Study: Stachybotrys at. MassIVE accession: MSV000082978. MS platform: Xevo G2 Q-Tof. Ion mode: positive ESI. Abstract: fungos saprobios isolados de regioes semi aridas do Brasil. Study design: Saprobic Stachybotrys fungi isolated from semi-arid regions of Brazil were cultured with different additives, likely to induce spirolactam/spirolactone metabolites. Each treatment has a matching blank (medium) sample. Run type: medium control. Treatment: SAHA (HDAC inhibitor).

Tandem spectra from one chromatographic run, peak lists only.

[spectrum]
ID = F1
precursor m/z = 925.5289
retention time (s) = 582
No.,m/z,rel_int
1,925.5196,999
2,879.5162,155
3,880.5138,125
4,287.1374,82
5,923.4922,81
6,865.4878,68
7,820.5010,45
8,819.4716,38
9,908.4983,36
10,867.5057,31
11,367.1734,29
12,184.0692,29
13,659.3113,25
14,726.8984,25
15,866.5050,24
16,907.5143,23
17,908.5309,23
18,505.1653,23
19,662.2942,23
20,890.5062,23
21,374.9664,22
22,659.7168,22
23,881.5334,22
24,452.2852,21
25,674.2905,21
26,868.5856,21
27,769.5158,21
28,820.6963,20

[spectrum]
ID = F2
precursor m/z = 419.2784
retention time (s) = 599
No.,m/z,rel_int
1,419.2762,999
2,251.0450,517
3,336.1895,159
4,337.1963,144
5,417.3017,144
6,227.2006,141
7,57.0687,126
8,149.0231,123
9,399.2783,115
10,358.3172,103
11,394.1284,90
12,107.9688,88
13,221.1553,85
14,165.0515,83
15,193.1019,83
16,129.9913,81
17,293.1153,81
18,79.0523,79
19,261.1295,79
20,281.1391,79
21,307.0807,79
22,203.0305,76
23,233.1843,76
24,93.0711,74
25,151.0724,74
26,203.1099,74
27,311.0783,72
28,386.1411,72

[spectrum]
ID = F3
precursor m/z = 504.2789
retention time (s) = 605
No.,m/z,rel_int
1,504.2744,999
2,254.0811,654
3,255.0899,177
4,226.0868,101
5,485.3389,64
6,256.0924,63
7,445.2503,58
8,120.0561,52
9,142.0592,52
10,502.3634,46
11,400.9937,41
12,315.1888,41
13,359.2031,40
14,227.0892,39
15,191.1761,36
16,203.0501,36
17,112.0760,35
18,463.2779,34
19,390.2532,33
20,175.1343,31
21,204.1420,31
22,205.1045,31
23,236.1215,31
24,312.0452,31
25,477.3077,31
26,120.0800,30
27,136.0890,30
28,203.1725,30

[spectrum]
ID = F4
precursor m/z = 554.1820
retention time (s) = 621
No.,m/z,rel_int
1,371.1019,999
2,287.1352,619
3,223.0632,526
4,355.0694,380
5,225.0415,326
6,372.1026,274
7,299.0588,248
8,288.1385,230
9,285.0099,225
10,373.0993,200
11,91.0560,174
12,289.1429,164
13,356.0703,155
14,226.0444,147
15,383.2359,144
16,286.0122,141
17,298.0862,132
18,175.1346,125
19,227.0403,122
20,300.0626,121
21,446.1195,119
22,283.0341,118
23,552.3391,113
24,371.2269,109
25,114.0709,106
26,229.0202,102
27,551.6275,102
28,301.0618,101

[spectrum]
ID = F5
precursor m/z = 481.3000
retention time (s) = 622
No.,m/z,rel_int
1,481.2929,999
2,479.3150,107
3,135.1155,97
4,89.0592,95
5,189.1263,94
6,163.1495,71
7,125.0955,67
8,205.0933,67
9,454.3311,66
10,145.0994,62
11,270.1512,62
12,293.1852,62
13,118.9657,61
14,211.0769,61
15,274.1684,61
16,253.2157,59
17,423.3535,59
18,226.0516,57
19,274.2604,57
20,357.0681,57
21,128.0400,56
22,446.2144,56
23,119.0847,54
24,207.1346,54
25,445.3215,54
26,116.9572,53
27,147.0666,53
28,189.1594,53

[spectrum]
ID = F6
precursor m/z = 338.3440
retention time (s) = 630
No.,m/z,rel_int
1,338.3438,999
2,112.9993,736
3,123.1171,695
4,83.0858,560
5,177.1673,459
6,111.1186,405
7,303.3058,398
8,109.1014,385
9,133.0848,364
10,321.3104,344
11,281.1910,338
12,57.0728,317
13,309.9200,297
14,336.2329,290
15,95.0887,283
16,296.2953,283
17,336.1836,277
18,128.1063,270
19,191.1852,263
20,231.8781,257
21,266.2618,257
22,157.0802,250
23,105.0505,243
24,125.1363,243
25,240.2339,243
26,264.1168,243
27,308.9009,243
28,55.0546,236

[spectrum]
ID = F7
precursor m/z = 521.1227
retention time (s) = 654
No.,m/z,rel_int
1,223.0626,999
2,225.0437,680
3,299.0602,625
4,300.0616,217
5,207.0296,212
6,224.0641,199
7,281.0488,182
8,353.2637,140
9,226.0411,118
10,227.0435,82
11,379.2755,82
12,232.1308,80
13,270.3170,80
14,147.0646,75
15,285.0215,75
16,301.0667,73
17,265.0155,70
18,266.0164,70
19,282.0502,68
20,276.9995,66
21,283.0305,65
22,97.1029,64
23,107.9665,64
24,297.0902,58
25,91.0631,56
26,519.3612,56
27,190.0678,55
28,245.1293,54

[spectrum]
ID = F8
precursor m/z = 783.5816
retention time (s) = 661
No.,m/z,rel_int
1,393.2971,999
2,413.2659,467
3,394.2997,248
4,414.2672,147
5,301.1399,51

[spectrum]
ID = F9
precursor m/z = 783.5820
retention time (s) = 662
No.,m/z,rel_int
1,393.2966,999
2,413.2652,452
3,394.3003,262
4,414.2682,116
5,301.1416,47
6,395.3017,44

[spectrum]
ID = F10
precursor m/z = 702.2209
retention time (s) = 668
No.,m/z,rel_int
1,371.1014,999
2,355.0680,794
3,445.1188,753
4,299.0623,735
5,223.0625,561
6,393.2950,421
7,225.0425,386
8,429.0841,319
9,446.1198,310
10,297.0823,309
11,167.0553,285
12,285.0113,282
13,372.0994,237
14,447.1130,225
15,373.0964,216
16,430.0886,212
17,149.0448,206
18,359.0299,200
19,287.1349,189
20,286.0090,183
21,266.9955,175
22,431.0874,171
23,281.0509,159
24,91.0576,156
25,300.0660,149
26,360.0295,142
27,356.0682,138
28,73.0463,136

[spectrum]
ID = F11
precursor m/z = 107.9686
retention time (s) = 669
No.,m/z,rel_int
1,87.0034,999
2,96.0086,625
3,99.9473,417
4,90.9477,415
5,55.9340,362
6,86.0050,347
7,72.9359,260
8,81.9367,164
9,100.9419,96
10,70.9420,91
11,94.0117,89
12,77.9971,78
13,79.9404,53
14,92.9519,46
15,53.9395,43
16,97.9562,40

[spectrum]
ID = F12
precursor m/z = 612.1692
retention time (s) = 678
No.,m/z,rel_int
1,299.0623,999
2,297.0825,719
3,223.0643,579
4,225.0422,570
5,355.0703,443
6,300.0619,302
7,298.0833,218
8,281.0513,198
9,373.0833,170
10,356.0696,162
11,224.0643,158
12,285.0122,140
13,371.0997,122
14,226.0434,119
15,91.0573,117
16,301.0626,112
17,207.0321,109
18,595.4795,93
19,357.0650,87
20,283.0303,64
21,282.0477,60
22,374.0843,59
23,283.0499,53
24,73.0461,47
25,287.1374,46
26,338.1047,45
27,612.1624,41

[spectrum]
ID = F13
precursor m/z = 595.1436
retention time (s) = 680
No.,m/z,rel_int
1,299.0611,999
2,355.0684,592
3,297.0833,499
4,225.0430,425
5,285.0076,361
6,281.0507,357
7,223.0635,351
8,300.0617,317
9,356.0714,261
10,73.0468,189
11,298.0824,166
12,357.0680,155
13,91.0576,109
14,224.0637,103
15,282.0508,85
16,226.0426,79
17,287.1441,66
18,301.0669,66
19,593.4437,65
20,207.0305,62
21,371.0985,59
22,265.0215,56
23,374.0781,53
24,593.3991,53
25,267.0008,52
26,317.0732,49
27,520.1369,46
28,287.0106,45

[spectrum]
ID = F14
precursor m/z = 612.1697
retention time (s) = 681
No.,m/z,rel_int
1,299.0625,999
2,297.0819,913
3,355.0693,634
4,223.0633,545
5,225.0433,436
6,281.0512,307
7,300.0622,231
8,356.0710,226
9,373.0810,190
10,226.0422,180
11,357.0676,180
12,298.0832,156
13,285.0091,146
14,224.0655,123
15,595.4841,114
16,371.0955,100
17,282.0538,87
18,303.0851,85
19,109.1003,76
20,95.0844,68
21,374.0890,58
22,227.0370,56
23,326.0370,52
24,372.1125,52
25,283.0423,47
26,301.0604,46
27,387.2387,42
28,287.1374,41

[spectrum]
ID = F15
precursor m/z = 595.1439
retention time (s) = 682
No.,m/z,rel_int
1,299.0627,999
2,297.0812,554
3,225.0432,495
4,355.0710,494
5,300.0627,380
6,223.0626,331
7,281.0520,305
8,301.0618,211
9,356.0732,181
10,357.0657,159
11,298.0811,146
12,282.0491,136
13,226.0427,110
14,283.0472,110
15,207.0313,91
16,285.0110,86
17,593.3568,82
18,287.1346,77
19,149.0443,73
20,593.4008,73
21,373.0813,72
22,91.0576,63
23,177.1135,62
24,266.9959,62
25,224.0670,61
26,303.0212,59
27,358.0714,53
28,371.0995,51

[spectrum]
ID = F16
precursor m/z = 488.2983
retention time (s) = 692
No.,m/z,rel_int
1,129.9871,999
2,182.9513,397
3,381.2977,161
4,449.2100,144
5,130.9864,101
6,486.3723,78
7,85.9993,73
8,413.2344,55
9,62.9825,50
10,164.9388,48
11,109.1028,47
12,327.2601,43

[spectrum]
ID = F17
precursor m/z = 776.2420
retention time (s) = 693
No.,m/z,rel_int
1,371.1003,999
2,355.0697,776
3,445.1190,724
4,299.0619,662
5,359.0283,512
6,223.0647,356
7,285.0091,352
8,429.0879,334
9,372.1007,308
10,594.5470,290
11,356.0712,250
12,446.1237,238
13,281.0509,232
14,300.0582,223
15,503.1063,207
16,225.0408,192
17,167.0561,187
18,373.0962,179
19,360.0301,175
20,149.0455,172
21,297.0788,164
22,595.5526,152
23,447.1205,141
24,298.0780,135
25,742.1899,123
26,357.0681,121
27,224.0662,115
28,504.1086,112

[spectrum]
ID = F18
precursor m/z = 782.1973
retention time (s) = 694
No.,m/z,rel_int
1,782.1859,999
2,365.1351,84
3,780.5162,70
4,213.1122,69
5,374.0946,68
6,780.2312,67
7,358.0708,62
8,372.1007,62
9,287.1348,55
10,301.0622,53
11,375.0974,53
12,355.0761,50
13,111.0807,47
14,432.0858,47
15,733.5122,45
16,599.5037,43
17,300.0695,41
18,421.3210,41
19,285.0077,40
20,396.2324,37
21,481.2260,37
22,376.0947,36
23,299.0617,36
24,424.3257,35
25,763.5847,35
26,373.0932,33
27,431.0884,33
28,286.0153,33

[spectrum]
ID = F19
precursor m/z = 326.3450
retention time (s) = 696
No.,m/z,rel_int
1,326.3408,999
2,256.2622,83
3,69.0691,63
4,192.9896,54
5,149.0221,52
6,55.0558,51
7,147.0880,51
8,95.0845,50
9,297.2912,50
10,62.9884,47
11,74.0613,47
12,57.0689,46
13,81.0711,45
14,293.2152,43
15,279.9006,42
16,324.3248,42
17,257.1690,41
18,267.2731,41
19,310.1574,41
20,255.1060,39
21,281.1632,39
22,192.1833,38
23,213.1619,38
24,176.1049,37
25,184.0763,37
26,270.0887,37
27,270.2005,37
28,166.0838,34

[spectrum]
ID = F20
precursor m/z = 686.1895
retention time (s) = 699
No.,m/z,rel_int
1,371.0996,999
2,355.0688,527
3,299.0622,424
4,372.0997,404
5,223.0625,332
6,686.1799,318
7,285.0080,307
8,281.0501,266
9,356.0699,258
10,297.0800,257
11,373.0947,199
12,225.0446,182
13,359.0291,161
14,357.0692,155
15,266.9992,138
16,429.0918,120
17,73.0472,114
18,226.0453,113
19,329.1731,113
20,91.0579,100
21,286.0128,100
22,207.0305,91
23,569.3348,86
24,300.0648,86
25,369.2266,67
26,381.2967,66
27,298.0808,65
28,377.3167,62

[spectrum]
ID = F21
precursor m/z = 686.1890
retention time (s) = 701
No.,m/z,rel_int
1,371.1015,999
2,355.0703,571
3,299.0621,540
4,223.0632,391
5,225.0417,369
6,372.1020,352
7,285.0110,300
8,373.0958,262
9,686.1793,250
10,356.0705,235
11,297.0812,205
12,281.0515,142
13,91.0573,118
14,301.0566,116
15,224.0634,114
16,266.9955,102
17,73.0475,101
18,374.0837,95
19,300.0630,93
20,357.0688,89
21,286.0084,85
22,429.0909,85
23,359.0293,74
24,207.0321,71
25,431.0878,68
26,447.0976,57
27,226.0442,55
28,287.0089,53

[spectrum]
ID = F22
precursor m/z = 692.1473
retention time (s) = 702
No.,m/z,rel_int
1,692.1380,999
2,300.0620,144
3,301.0605,92
4,372.0964,86
5,299.0742,82
6,373.1000,74
7,439.2630,72
8,689.4857,69
9,374.0999,68
10,223.0613,64
11,577.5153,54
12,690.5235,54
13,69.0717,51
14,355.0704,51
15,375.0930,48
16,357.0663,47
17,268.9930,47
18,173.1170,46
19,597.4825,45
20,690.3556,43
21,285.0082,43
22,287.1331,43
23,119.0865,42
24,333.8349,42
25,689.5360,41
26,359.0611,41
27,129.9860,38
28,287.0070,38

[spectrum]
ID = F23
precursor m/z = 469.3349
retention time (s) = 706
No.,m/z,rel_int
1,467.3705,999
2,329.1739,979
3,129.9840,940
4,426.3557,617
5,371.2097,529
6,365.1347,480
7,399.2312,382
8,95.0874,372
9,164.0721,372
10,270.2578,372
11,207.1162,362
12,303.1511,362
13,268.1278,353
14,94.0391,343
15,143.0699,343
16,277.2130,343
17,286.2219,343
18,427.2914,343
19,166.0146,333
20,174.9676,333
21,453.9538,333
22,123.1165,323
23,312.3054,323
24,223.9948,313
25,311.2012,313
26,57.0712,304
27,82.9437,304
28,141.1616,304

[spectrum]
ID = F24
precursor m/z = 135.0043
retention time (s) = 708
No.,m/z,rel_int
1,109.0087,999
2,121.0887,912
3,92.8990,666
4,105.0456,536
5,46.9968,492
6,110.9104,376
7,120.0870,376
8,131.9722,304

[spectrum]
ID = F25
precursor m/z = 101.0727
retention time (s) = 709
No.,m/z,rel_int
1,58.0291,999
2,82.0659,799
3,59.0588,722
4,58.0659,691
5,56.0152,568
6,71.0501,369

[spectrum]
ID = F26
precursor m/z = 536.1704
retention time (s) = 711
No.,m/z,rel_int
1,299.0611,999
2,167.0548,393
3,503.1064,346
4,149.0455,307
5,281.0517,275
6,300.0648,250
7,504.1085,209
8,415.0359,180
9,344.9796,165
10,147.0657,164
11,301.0600,157
12,505.1021,153
13,536.1625,141
14,519.1370,135
15,359.0255,109
16,73.0452,90
17,225.0440,89
18,282.0517,89
19,239.0956,87
20,283.0419,70
21,91.0564,69
22,221.0852,61
23,520.1412,55
24,416.0356,49
25,284.3321,46
26,418.0381,45
27,265.0227,44
28,360.0301,42

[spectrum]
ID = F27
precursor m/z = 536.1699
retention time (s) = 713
No.,m/z,rel_int
1,299.0619,999
2,503.1070,438
3,167.0561,380
4,281.0519,363
5,149.0444,304
6,91.0574,248
7,519.1375,198
8,300.0619,188
9,415.0355,179
10,504.1098,161
11,536.1673,157
12,147.0662,154
13,239.0936,145
14,283.0284,144
15,73.0464,143
16,301.0601,143
17,225.0434,142
18,282.0513,135
19,344.9775,119
20,505.1037,109
21,359.0302,91
22,223.0604,64
23,416.0352,63
24,343.9883,56
25,285.0116,50
26,417.0319,49
27,148.0654,49
28,266.9988,48

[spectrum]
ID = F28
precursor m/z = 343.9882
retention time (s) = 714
No.,m/z,rel_int
1,129.9874,999
2,287.1345,203
3,301.1378,178
4,342.3163,112
5,151.9675,98
6,302.2130,84
7,163.0751,76
8,342.3976,64
9,130.9883,61
10,341.3949,57
11,62.9811,54
12,169.9731,52
13,285.1781,52
14,146.1004,49
15,80.9476,48
16,149.9825,48
17,228.1708,48
18,276.9870,48
19,297.2008,46
20,132.9892,45
21,167.1443,45
22,116.9741,42
23,325.2919,42
24,156.0816,41

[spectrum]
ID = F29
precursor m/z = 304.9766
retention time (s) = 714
No.,m/z,rel_int
1,129.9872,999
2,91.0554,282
3,149.0242,220
4,92.0590,178
5,236.9833,164
6,303.1634,133
7,178.1298,110
8,113.0617,107
9,152.9716,107
10,257.1432,102
11,85.9992,99
12,195.0912,96
13,303.0900,96
14,167.9809,93
15,131.9719,90
16,245.1280,87
17,249.1550,87
18,239.9398,85
19,116.0545,82
20,123.1167,82
21,121.0277,79
22,135.9210,79
23,139.0695,79
24,151.9677,79
25,167.0301,79
26,267.1021,76
27,238.0423,73
28,95.0475,71

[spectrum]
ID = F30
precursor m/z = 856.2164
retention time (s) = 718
No.,m/z,rel_int
1,856.2078,999
2,129.9885,215
3,854.5974,160
4,823.4853,151
5,853.2475,143
6,371.0992,120
7,372.1011,116
8,854.5589,116
9,355.0629,114
10,683.4329,107
11,853.6697,105
12,89.0567,101
13,373.0916,101
14,299.0811,95
15,359.0667,82
16,377.0913,82
17,486.1032,80
18,498.1012,80
19,825.2296,80
20,226.0482,78
21,236.9884,78
22,300.0618,78
23,348.0394,78
24,597.2823,78
25,651.7657,78
26,661.4747,78
27,726.4874,78
28,171.1021,76
